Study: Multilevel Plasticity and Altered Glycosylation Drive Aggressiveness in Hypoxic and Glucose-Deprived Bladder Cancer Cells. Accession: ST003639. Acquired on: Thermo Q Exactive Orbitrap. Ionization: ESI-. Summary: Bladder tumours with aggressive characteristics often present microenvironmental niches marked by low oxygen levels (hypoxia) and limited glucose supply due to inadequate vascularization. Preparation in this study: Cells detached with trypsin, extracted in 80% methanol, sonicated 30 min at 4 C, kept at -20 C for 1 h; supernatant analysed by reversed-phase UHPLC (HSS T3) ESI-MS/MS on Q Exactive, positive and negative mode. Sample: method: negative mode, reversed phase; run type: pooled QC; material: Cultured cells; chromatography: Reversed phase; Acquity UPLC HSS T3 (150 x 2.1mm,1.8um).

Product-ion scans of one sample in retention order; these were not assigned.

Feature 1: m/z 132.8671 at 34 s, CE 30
132.867 | 100 / 103.919 | 9 / 99.007 | 3 / 97.944 | 4 / 67.053 | 3

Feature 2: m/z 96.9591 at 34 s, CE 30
96.959 | 100 / 79.956 | 6 / 78.958 | 11

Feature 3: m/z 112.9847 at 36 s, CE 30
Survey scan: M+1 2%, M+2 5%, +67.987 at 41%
68.995 | 100

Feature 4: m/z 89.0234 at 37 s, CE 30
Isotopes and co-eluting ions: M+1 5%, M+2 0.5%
89.023 | 100 / 71.013 | 4 / 69.678 | 2 / 66.778 | 2 / 55.802 | 2 / 50.655 | 2

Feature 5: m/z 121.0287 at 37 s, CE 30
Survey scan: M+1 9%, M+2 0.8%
121.029 | 100 / 97.976 | 3 / 93.034 | 4 / 87.061 | 2 / 85.021 | 3

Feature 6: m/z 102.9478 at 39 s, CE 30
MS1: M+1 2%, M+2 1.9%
87.924 | 100 / 68.082 | 13 / 61.894 | 13 / 59.013 | 21 / 53.906 | 11

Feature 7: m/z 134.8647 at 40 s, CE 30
134.865 | 100 / 121.951 | 1 / 103.919 | 1 / 90.997 | 7 / 75.939 | 1

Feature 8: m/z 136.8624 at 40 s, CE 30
136.862 | 100 / 96.109 | 2 / 93.033 | 19 / 92.919 | 53 / 87.924 | 3

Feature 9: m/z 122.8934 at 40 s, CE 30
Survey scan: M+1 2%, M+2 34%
122.893 | 100 / 95.013 | 18 / 94.992 | 50 / 87.924 | 44 / 78.997 | 91

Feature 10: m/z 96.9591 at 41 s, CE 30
96.959 | 100 / 79.956 | 5 / 78.958 | 11

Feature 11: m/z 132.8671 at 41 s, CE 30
132.867 | 100 / 130.134 | 1 / 115.003 | 1 / 99.060 | 1

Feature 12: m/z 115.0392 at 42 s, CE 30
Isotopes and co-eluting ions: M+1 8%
115.039 | 30 / 102.988 | 14 / 97.028 | 9 / 71.049 | 100 / 59.965 | 4 / 59.013 | 13

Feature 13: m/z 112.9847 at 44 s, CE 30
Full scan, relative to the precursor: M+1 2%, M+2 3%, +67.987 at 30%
112.985 | 3 / 68.995 | 100

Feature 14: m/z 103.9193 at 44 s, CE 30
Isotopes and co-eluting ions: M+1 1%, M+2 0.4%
103.919 | 100 / 87.924 | 3 / 80.955 | 2

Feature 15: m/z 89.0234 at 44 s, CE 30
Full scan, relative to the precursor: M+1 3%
89.023 | 100 / 77.363 | 2 / 71.013 | 3 / 70.430 | 2 / 55.625 | 2 / 54.134 | 2 / 51.140 | 3

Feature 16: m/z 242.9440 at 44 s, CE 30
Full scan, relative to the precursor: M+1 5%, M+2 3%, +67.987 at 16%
208.127 | 4 / 174.956 | 70 / 165.030 | 6 / 152.911 | 8 / 146.960 | 100 / 146.938 | 19 / 122.893 | 19 / 118.966 | 6 / 103.919 | 8 / 102.948 | 5 / 97.906 | 5 / 82.998 | 4 / 61.987 | 8 / 58.077 | 3

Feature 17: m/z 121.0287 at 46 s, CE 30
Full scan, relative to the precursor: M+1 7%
121.029 | 100 / 94.887 | 3 / 93.033 | 3 / 61.987 | 4 / 59.067 | 3

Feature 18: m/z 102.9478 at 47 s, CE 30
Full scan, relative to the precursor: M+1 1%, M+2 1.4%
87.924 | 100 / 86.919 | 19 / 59.013 | 39 / 57.033 | 21

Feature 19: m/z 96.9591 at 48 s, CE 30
96.959 | 100 / 79.956 | 6 / 78.958 | 11

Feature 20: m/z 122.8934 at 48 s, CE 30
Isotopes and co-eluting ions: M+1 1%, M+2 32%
122.893 | 100 / 105.935 | 11 / 95.013 | 18 / 94.992 | 40 / 87.924 | 51 / 78.997 | 93 / 77.077 | 8 / 71.944 | 7 / 70.948 | 7

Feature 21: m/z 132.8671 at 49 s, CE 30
132.867 | 100 / 128.020 | 2 / 115.003 | 3 / 103.919 | 5 / 88.039 | 4 / 67.900 | 2

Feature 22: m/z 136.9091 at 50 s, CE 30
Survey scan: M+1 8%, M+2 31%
93.920 | 3 / 93.034 | 32 / 92.919 | 100

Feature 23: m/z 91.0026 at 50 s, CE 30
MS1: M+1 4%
73.633 | 99 / 66.897 | 91 / 59.657 | 100 / 59.171 | 88

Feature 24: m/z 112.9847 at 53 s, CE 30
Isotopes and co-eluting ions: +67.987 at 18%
68.995 | 100

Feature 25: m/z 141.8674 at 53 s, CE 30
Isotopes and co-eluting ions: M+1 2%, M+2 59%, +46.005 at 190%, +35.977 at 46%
141.868 | 100 / 123.901 | 37 / 79.924 | 5 / 72.948 | 5

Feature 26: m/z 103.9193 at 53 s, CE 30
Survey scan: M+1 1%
103.919 | 100 / 92.630 | 3 / 87.924 | 4 / 81.504 | 2 / 70.288 | 2 / 54.055 | 2

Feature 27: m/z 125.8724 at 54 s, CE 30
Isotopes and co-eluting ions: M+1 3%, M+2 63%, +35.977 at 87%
125.872 | 100 / 122.893 | 16 / 80.992 | 13 / 52.030 | 10

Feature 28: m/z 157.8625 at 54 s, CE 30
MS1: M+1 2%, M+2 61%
157.863 | 33 / 130.983 | 100 / 125.872 | 19 / 122.893 | 15 / 114.988 | 21 / 102.988 | 51 / 86.993 | 31 / 70.998 | 17 / 61.987 | 4

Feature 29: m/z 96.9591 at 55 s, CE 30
96.959 | 100 / 79.956 | 5 / 78.958 | 11

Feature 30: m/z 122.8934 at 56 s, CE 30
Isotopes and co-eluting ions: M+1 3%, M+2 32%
122.893 | 100 / 95.013 | 14 / 94.992 | 19 / 87.924 | 39 / 78.997 | 92 / 71.050 | 9 / 57.065 | 8 / 53.068 | 6
